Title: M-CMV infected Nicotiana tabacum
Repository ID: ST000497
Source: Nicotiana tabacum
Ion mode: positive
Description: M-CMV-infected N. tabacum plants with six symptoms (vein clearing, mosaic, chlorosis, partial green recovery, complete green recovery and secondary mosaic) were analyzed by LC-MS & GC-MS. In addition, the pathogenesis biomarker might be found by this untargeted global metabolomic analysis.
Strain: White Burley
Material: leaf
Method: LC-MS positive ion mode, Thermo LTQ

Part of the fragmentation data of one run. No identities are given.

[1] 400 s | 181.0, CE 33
132.1(52); 132.9(554); 134.0(999); 134.9(187); 148.9(147)
162.1(76); 163.0(260); 164.1(33)

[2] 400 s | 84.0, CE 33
83.0(31); 83.9(999)

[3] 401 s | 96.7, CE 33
69.0(5); 77.9(2); 96.8(999)

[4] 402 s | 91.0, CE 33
62.0(26); 91.0(999)

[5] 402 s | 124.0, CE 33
67.9(100); 95.1(38); 106.1(50); 106.9(999); 124.0(610)

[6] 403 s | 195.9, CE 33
163.8(999); 181.7(51)

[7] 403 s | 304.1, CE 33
199.1(218); 286.2(221); 286.9(999)

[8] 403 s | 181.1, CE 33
132.2(44); 133.1(578); 134.0(999); 135.0(205); 148.9(130)
162.0(50); 163.1(273)

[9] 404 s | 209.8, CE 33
134.0(35); 163.9(65); 177.9(999); 191.0(36); 192.1(42)
193.0(147); 195.7(52)

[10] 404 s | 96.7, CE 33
69.0(12); 78.9(9); 96.9(999)

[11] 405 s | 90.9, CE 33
62.0(33); 72.0(23); 72.9(28); 91.0(999)

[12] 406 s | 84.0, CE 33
77.0(1); 83.9(999)

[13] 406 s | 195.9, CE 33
163.2(135); 163.9(999); 181.6(64)

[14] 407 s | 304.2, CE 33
199.0(172); 286.1(105); 286.8(999)

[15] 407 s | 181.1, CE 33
132.1(39); 133.1(619); 134.0(999); 135.0(255); 149.0(146)
162.0(56); 163.1(289); 164.1(36)

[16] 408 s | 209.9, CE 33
135.0(31); 164.0(54); 177.8(999); 191.0(31); 192.2(37)
193.0(155); 195.7(59)

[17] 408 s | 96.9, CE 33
54.8(12); 68.9(10); 78.7(18); 96.9(999)

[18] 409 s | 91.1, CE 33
73.0(22); 73.9(32); 90.9(999)

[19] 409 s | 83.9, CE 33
55.9(1); 83.8(999)

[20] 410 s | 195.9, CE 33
163.2(151); 163.9(999); 177.2(42); 178.0(37); 181.6(57)

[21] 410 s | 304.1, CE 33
198.6(70); 199.2(195); 285.6(56); 286.5(492); 287.1(999)

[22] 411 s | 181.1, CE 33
131.9(33); 133.0(622); 134.0(999); 135.0(250); 148.9(135)
161.9(61); 163.0(313); 164.0(43)

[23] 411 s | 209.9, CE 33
133.9(36); 135.0(48); 163.9(62); 177.1(45); 178.0(999)
191.1(55); 192.3(49); 193.2(162); 195.8(51)

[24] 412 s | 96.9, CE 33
54.9(9); 68.9(14); 78.9(27); 96.9(999)

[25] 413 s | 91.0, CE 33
72.9(60); 90.9(999)

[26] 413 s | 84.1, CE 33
83.8(999)

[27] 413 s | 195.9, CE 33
163.2(363); 163.9(999); 177.1(95); 178.0(132); 179.0(59)
181.8(40)

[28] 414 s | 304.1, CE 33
199.2(217); 286.3(242); 287.0(999)

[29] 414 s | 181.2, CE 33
132.9(531); 134.0(999); 135.0(335); 136.0(35); 148.9(72)
161.9(50); 163.0(180); 164.0(35)

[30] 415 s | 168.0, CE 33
84.0(54); 120.9(430); 121.9(290); 123.0(82); 124.9(38)
129.8(40); 131.8(52); 134.9(239); 135.8(54); 139.0(143)
140.0(277); 149.2(537); 150.0(999); 151.1(619); 168.0(56)

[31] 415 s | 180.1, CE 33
132.2(127); 133.0(780); 134.1(999); 135.0(241); 146.9(58)
151.0(66); 161.2(83); 162.1(155); 162.9(707)

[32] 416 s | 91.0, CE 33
61.9(21); 72.9(54); 90.9(999)

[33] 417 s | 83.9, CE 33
83.8(999)

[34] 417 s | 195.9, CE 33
134.0(46); 135.0(36); 149.0(50); 151.0(37); 163.1(597)
163.9(999); 166.9(55); 177.1(172); 178.0(338); 179.0(129)
181.9(50)

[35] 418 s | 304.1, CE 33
199.2(183); 286.8(999)

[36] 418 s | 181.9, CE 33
133.0(455); 134.0(999); 135.1(361); 136.0(51); 162.0(34)
163.0(54); 164.0(107)

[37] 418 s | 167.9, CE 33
83.9(192); 84.9(42); 111.1(35); 120.9(464); 122.0(185)
123.0(115); 125.1(42); 126.2(37); 130.9(46); 131.9(54)
135.0(127); 135.9(53); 138.9(237); 140.1(373); 149.0(487)
150.0(999); 151.0(691); 168.1(48)

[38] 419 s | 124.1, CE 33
67.9(82); 106.1(49); 106.9(999); 123.9(592)

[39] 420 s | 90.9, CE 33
72.9(42); 91.0(999)

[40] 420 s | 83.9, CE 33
84.0(999)

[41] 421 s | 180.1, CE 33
132.0(100); 133.0(730); 133.9(795); 135.0(235); 146.8(63)
150.8(107); 152.0(33); 160.9(129); 161.9(166); 163.0(999)
180.1(32)

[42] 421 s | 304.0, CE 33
199.1(184); 285.4(31); 286.9(999)

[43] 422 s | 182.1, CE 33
133.0(472); 134.0(999); 134.9(393); 136.0(62); 161.9(35)
163.0(48); 163.9(152); 164.9(33)

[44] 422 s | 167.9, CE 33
83.9(127); 84.8(54); 107.0(44); 120.9(398); 122.0(213)
123.0(97); 125.1(36); 132.0(56); 134.3(32); 135.1(85)
138.9(146); 140.0(320); 148.2(37); 149.0(360); 149.9(999)
151.0(631); 168.0(34)

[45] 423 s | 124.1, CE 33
67.8(79); 106.9(999); 123.9(663)

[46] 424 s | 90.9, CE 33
72.9(54); 90.9(999)

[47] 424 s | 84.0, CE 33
82.9(12); 83.9(999)

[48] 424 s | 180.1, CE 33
132.0(61); 133.0(723); 134.0(999); 135.0(248); 146.9(31)
150.9(59); 160.9(88); 162.0(168); 162.9(706)

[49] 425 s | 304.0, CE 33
199.1(174); 285.8(65); 286.8(999)

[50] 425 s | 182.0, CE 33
133.0(473); 134.0(999); 135.0(395); 136.1(51); 161.9(34)
162.9(53); 163.8(217); 165.0(34)

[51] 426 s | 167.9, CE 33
83.9(143); 84.9(70); 107.0(37); 121.0(338); 121.9(210)
123.0(116); 125.0(53); 130.1(32); 131.0(33); 131.9(70)
132.9(33); 134.8(70); 136.1(36); 139.0(229); 139.9(420)
148.9(529); 149.8(999); 151.0(852)

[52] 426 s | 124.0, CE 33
67.9(92); 105.7(39); 106.9(999); 124.0(699)

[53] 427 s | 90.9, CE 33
90.0(999); 90.9(156)

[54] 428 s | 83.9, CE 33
83.8(999)

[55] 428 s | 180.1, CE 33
132.0(89); 132.9(739); 134.1(999); 135.1(253); 150.9(64)
160.9(109); 161.9(174); 162.9(673); 180.1(34)

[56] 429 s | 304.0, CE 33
199.0(160); 286.8(999)

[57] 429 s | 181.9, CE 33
133.0(506); 134.1(999); 135.1(383); 136.0(56); 162.0(35)
163.0(52); 163.9(237)

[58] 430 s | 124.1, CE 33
67.9(88); 106.0(46); 106.9(999); 124.0(600)

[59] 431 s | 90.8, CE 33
62.0(41); 91.0(999)

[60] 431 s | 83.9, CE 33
83.1(20); 83.9(999)
